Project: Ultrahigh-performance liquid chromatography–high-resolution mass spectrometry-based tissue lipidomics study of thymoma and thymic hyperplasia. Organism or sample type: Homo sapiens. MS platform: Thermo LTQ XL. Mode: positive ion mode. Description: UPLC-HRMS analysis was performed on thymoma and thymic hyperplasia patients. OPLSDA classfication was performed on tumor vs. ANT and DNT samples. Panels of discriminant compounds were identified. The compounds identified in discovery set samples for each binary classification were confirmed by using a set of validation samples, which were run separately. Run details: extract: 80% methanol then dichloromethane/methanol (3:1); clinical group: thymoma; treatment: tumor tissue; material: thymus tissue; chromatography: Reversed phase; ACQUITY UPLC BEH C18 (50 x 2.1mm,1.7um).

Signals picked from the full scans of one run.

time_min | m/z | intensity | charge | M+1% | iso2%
14.67 | 637.648 | 2.0e4 | 1 | 30 | -
14.67 | 794.685 | 1.6e4 | 1 | 54 | -
14.67 | 829.808 | 1.3e4 | - | - | -
14.69 | 115.122 | 3.4e4 | - | - | -
14.69 | 1064.079 | 1.8e4 | 1 | 82 | 37
14.69 | 766.653 | 1.3e4 | - | - | -
14.71 | 789.683 | 8.1e4 | 1 | 37 | 15
14.71 | 635.616 | 4.7e4 | - | - | -
14.71 | 861.270 | 2.1e4 | 1 | 58 | 27
14.71 | 860.268 | 2.1e4 | - | - | -
14.71 | 660.638 | 1.8e4 | - | - | -
14.71 | 667.640 | 1.1e4 | - | - | -
14.72 | 679.669 | 2.9e4 | 1 | 47 | -
14.72 | 577.601 | 2.6e4 | 1 | 35 | -
14.72 | 648.626 | 2.2e4 | 1 | 49 | -
14.72 | 550.626 | 1.2e4 | - | - | -
14.74 | 666.637 | 1.5e4 | - | - | -
14.76 | 648.590 | 1.1e4 | - | - | -
14.76 | 823.663 | 1.0e4 | 1 | 47 | -
14.77 | 871.644 | 1.5e4 | 1 | 28 | -
14.77 | 833.708 | 1.0e4 | 1 | 45 | -
14.77 | 643.632 | 9.9e3 | - | - | -
14.77 | 820.699 | 9.9e3 | 1 | 63 | -
14.79 | 608.596 | 2.8e4 | 1 | 33 | -
14.79 | 492.512 | 1.2e4 | 1 | 35 | -
14.79 | 664.621 | 1.0e4 | 1 | 67 | -
14.80 | 904.713 | 6.7e4 | 1 | 63 | 16
14.80 | 716.616 | 9.3e3 | 1 | 38 | -
14.82 | 776.651 | 2.6e4 | 1 | 48 | 16
14.84 | 834.634 | 4.0e4 | 1 | 44 | 13
14.84 | 619.525 | 3.1e4 | 1 | 36 | -
14.84 | 598.575 | 2.4e4 | 1 | 40 | -
14.84 | 667.507 | 2.2e4 | 1 | 32 | -
14.84 | 579.533 | 1.2e4 | - | - | -
14.85 | 254.284 | 7.6e4 | 1 | 10 | -
14.85 | 815.683 | 1.5e4 | - | - | -
14.85 | 812.695 | 9.5e3 | - | - | -
14.87 | 623.644 | 1.1e5 | 1 | 29 | 4
14.87 | 791.795 | 4.5e4 | 1 | 49 | 15
14.87 | 535.554 | 3.5e4 | 1 | 31 | -
14.87 | 680.478 | 3.2e4 | 1 | 39 | -
14.87 | 645.540 | 1.7e4 | 1 | 45 | -
14.87 | 826.630 | 1.3e4 | 1 | 49 | -
14.89 | 684.612 | 5.0e4 | 1 | 34 | -
14.89 | 656.580 | 3.3e4 | 1 | 39 | -
14.89 | 568.564 | 1.1e4 | - | - | -
14.90 | 708.510 | 5.9e4 | 1 | 40 | -
14.90 | 758.603 | 2.2e4 | 1 | 42 | -
14.90 | 808.619 | 1.6e4 | 1 | 59 | -
14.90 | 824.694 | 1.1e4 | 1 | 41 | -
14.90 | 144.101 | 1.0e4 | - | - | -
14.90 | 788.614 | 1.0e4 | - | - | -
14.92 | 666.602 | 1.1e5 | 1 | 38 | -
14.92 | 694.632 | 4.2e4 | 1 | 37 | -
14.92 | 1136.799 | 1.7e4 | 1 | 69 | 22
14.92 | 784.619 | 1.3e4 | 1 | 51 | -
14.92 | 692.616 | 1.2e4 | 1 | 41 | -
14.94 | 580.600 | 1.6e4 | 1 | 42 | -
14.95 | 651.675 | 1.1e5 | 1 | 27 | 7
14.95 | 798.680 | 8.0e4 | 1 | 44 | 8
14.95 | 930.772 | 1.4e4 | 1 | 63 | -
14.97 | 130.158 | 1.7e4 | - | - | -
14.97 | 744.668 | 1.1e4 | 1 | 55 | -
14.97 | 546.559 | 9.4e3 | - | - | -
14.99 | 758.642 | 1.9e4 | - | - | -
14.99 | 920.707 | 1.1e4 | 1 | 87 | -
14.99 | 810.634 | 9.6e3 | 1 | 61 | -
15.00 | 844.677 | 9.2e4 | 1 | 44 | 11
15.00 | 870.691 | 6.0e4 | 1 | 49 | 14
15.00 | 958.803 | 1.0e4 | 1 | 73 | -
15.02 | 849.835 | 1.9e4 | 1 | 54 | -
15.02 | 818.659 | 1.8e4 | 1 | 46 | -
15.02 | 721.715 | 1.2e4 | 1 | 74 | -
15.04 | 560.575 | 5.1e4 | 1 | 43 | 8
15.04 | 670.608 | 4.4e4 | 1 | 53 | -
15.04 | 881.715 | 1.5e4 | 1 | 26 | -
15.04 | 718.591 | 1.4e4 | 1 | 49 | -
15.04 | 534.559 | 1.0e4 | - | - | -
15.05 | 772.272 | 8.7e4 | 1 | 52 | 34
15.05 | 894.691 | 4.7e4 | 1 | 54 | -
15.05 | 974.746 | 3.6e4 | 1 | 45 | 24
15.05 | 196.863 | 1.7e4 | - | - | -
15.07 | 759.645 | 1.1e4 | - | - | -
15.08 | 885.660 | 6.4e4 | 1 | 48 | 10
15.08 | 837.678 | 4.8e4 | 1 | 56 | 14
15.08 | 674.642 | 2.7e4 | 1 | 50 | -
15.08 | 591.580 | 2.1e4 | 1 | 38 | -
15.08 | 203.927 | 1.4e4 | - | - | -
15.08 | 827.674 | 1.1e4 | 2 | 137 | -
15.08 | 604.600 | 9.4e3 | - | - | -
15.10 | 667.669 | 5.2e4 | 1 | 38 | 12
15.10 | 708.611 | 4.2e4 | 1 | 39 | -
15.10 | 816.628 | 1.4e4 | - | - | -
15.10 | 913.765 | 1.1e4 | - | - | -
15.10 | 866.695 | 1.1e4 | - | - | -
15.12 | 611.643 | 1.1e5 | 1 | 27 | 5
15.12 | 682.597 | 9.8e4 | 1 | 32 | -
15.12 | 779.795 | 5.8e4 | 1 | 51 | 14
15.12 | 523.554 | 4.8e4 | 1 | 28 | -
15.12 | 815.653 | 3.5e4 | - | - | -
15.12 | 565.565 | 3.3e4 | - | - | -
15.12 | 816.741 | 2.3e4 | - | - | -
15.12 | 1180.163 | 1.6e4 | 1 | 74 | 43
15.13 | 736.643 | 4.7e4 | 1 | 43 | 12
15.13 | 266.284 | 4.4e4 | 1 | 15 | -
15.13 | 1038.063 | 3.2e4 | 1 | 57 | 26
15.13 | 575.585 | 1.6e4 | 1 | 41 | -
15.13 | 482.951 | 1.5e4 | 2 | 66 | -
15.13 | 268.294 | 1.2e4 | - | - | -
15.13 | 1154.149 | 9.3e3 | 1 | 72 | 38
15.15 | 828.644 | 2.3e4 | 1 | 48 | 20
15.15 | 532.527 | 2.0e4 | - | - | -
15.15 | 532.564 | 1.7e4 | 1 | 43 | -
15.15 | 762.658 | 1.4e4 | 1 | 47 | -
15.15 | 938.779 | 1.0e4 | - | - | -
15.16 | 663.674 | 6.1e4 | - | - | -
15.16 | 906.728 | 2.7e4 | 1 | 63 | 23
15.16 | 831.823 | 2.2e4 | 1 | 72 | -
15.16 | 592.600 | 1.8e4 | 1 | 39 | -
15.16 | 198.739 | 1.1e4 | - | - | -
15.18 | 852.644 | 1.7e4 | 1 | 50 | -
15.18 | 838.708 | 1.2e4 | 1 | 50 | -
15.18 | 273.493 | 9.9e3 | - | - | -
15.18 | 1090.094 | 9.3e3 | 1 | 65 | -
15.19 | 906.256 | 6.5e4 | 1 | 71 | 62
15.19 | 666.693 | 1.8e4 | - | - | -
15.19 | 268.294 | 1.1e4 | - | - | -
15.19 | 533.531 | 1.1e4 | - | - | -
15.21 | 662.642 | 3.1e4 | 1 | 44 | -
15.21 | 664.677 | 2.2e4 | - | - | -
15.21 | 904.712 | 1.5e4 | 1 | 56 | -
15.23 | 559.553 | 2.1e4 | 1 | 35 | -
15.23 | 794.684 | 1.3e4 | - | - | -
15.23 | 857.753 | 1.1e4 | 1 | 72 | -
15.23 | 834.676 | 9.5e3 | - | - | -
15.24 | 734.643 | 7.1e4 | 1 | 47 | -
15.24 | 650.643 | 4.4e4 | 1 | 40 | 8
15.24 | 665.690 | 4.2e4 | - | - | -
15.24 | 584.574 | 1.6e4 | 1 | 56 | -
15.24 | 533.526 | 1.2e4 | - | - | -
15.24 | 597.599 | 1.1e4 | - | - | -
15.26 | 620.632 | 4.9e4 | 1 | 37 | -
15.26 | 710.642 | 2.6e4 | 1 | 44 | -
15.26 | 671.573 | 1.2e4 | 1 | 40 | -
15.28 | 577.601 | 2.5e4 | 1 | 27 | -
15.28 | 535.562 | 1.6e4 | - | - | -
15.28 | 706.612 | 1.5e4 | 1 | 50 | -
15.28 | 586.590 | 1.2e4 | 1 | 54 | -
15.28 | 367.335 | 1.0e4 | - | - | -
15.29 | 874.650 | 2.6e4 | 1 | 49 | 16
15.29 | 624.627 | 2.0e4 | 1 | 45 | -
15.31 | 123.055 | 3.8e4 | - | - | -
15.31 | 689.689 | 1.4e4 | 1 | 56 | -
15.33 | 817.713 | 2.8e4 | - | - | -
15.33 | 596.596 | 2.6e4 | - | - | -
15.33 | 934.804 | 1.7e4 | 1 | 57 | -
15.34 | 958.804 | 1.4e4 | 1 | 59 | -
15.34 | 906.772 | 1.0e4 | 1 | 62 | -
15.36 | 830.700 | 8.7e4 | 1 | 41 | 12
15.36 | 856.713 | 3.9e4 | 1 | 51 | 17
15.36 | 932.788 | 2.8e4 | 1 | 63 | -
15.36 | 936.820 | 9.7e3 | 1 | 51 | 21
15.38 | 546.559 | 4.1e4 | 1 | 25 | -
15.38 | 804.681 | 2.2e4 | 1 | 45 | -
15.38 | 904.757 | 1.1e4 | - | - | -
15.38 | 715.585 | 1.0e4 | - | - | -
15.39 | 942.810 | 7.7e4 | 1 | 53 | 14
15.39 | 888.762 | 4.3e4 | 1 | 57 | -
15.39 | 724.525 | 3.7e4 | 1 | 41 | 8
15.39 | 681.685 | 1.7e4 | 1 | 55 | -
15.39 | 1005.796 | 1.3e4 | 1 | 74 | -
15.39 | 694.632 | 1.1e4 | 1 | 49 | -
15.39 | 930.772 | 1.1e4 | - | - | -
15.39 | 960.819 | 1.0e4 | - | - | -
15.39 | 254.284 | 9.3e3 | - | - | -
15.41 | 914.778 | 6.3e4 | 1 | 57 | -
15.41 | 651.674 | 1.9e4 | 1 | 36 | -
15.41 | 647.556 | 1.4e4 | 1 | 45 | -
15.41 | 460.267 | 9.7e3 | - | - | -
15.43 | 760.643 | 1.9e4 | - | - | -
15.43 | 668.616 | 1.6e4 | 1 | 38 | -
15.43 | 750.541 | 1.2e4 | 1 | 35 | -
15.43 | 607.562 | 1.0e4 | 1 | 36 | -
15.43 | 695.537 | 9.5e3 | 1 | 41 | -
15.44 | 912.762 | 1.5e4 | - | - | -
15.44 | 736.658 | 1.4e4 | 1 | 45 | -
15.46 | 712.643 | 6.9e4 | 1 | 38 | 7
15.46 | 684.612 | 5.2e4 | 1 | 38 | 7
15.46 | 125.107 | 1.9e4 | - | - | -
15.46 | 117.138 | 1.3e4 | - | - | -
15.46 | 918.802 | 1.2e4 | - | - | -
15.46 | 100.111 | 1.2e4 | - | - | -
15.46 | 267.982 | 9.9e3 | - | - | -
15.48 | 812.652 | 2.9e4 | 1 | 53 | 16
15.48 | 840.685 | 2.8e4 | 1 | 69 | 22
15.48 | 116.106 | 1.2e4 | - | - | -
15.49 | 118.086 | 1.0e5 | - | - | -
15.49 | 608.632 | 2.2e4 | 1 | 33 | -
15.49 | 874.321 | 1.8e4 | 1 | 76 | 55
15.49 | 104.070 | 1.5e4 | - | - | -
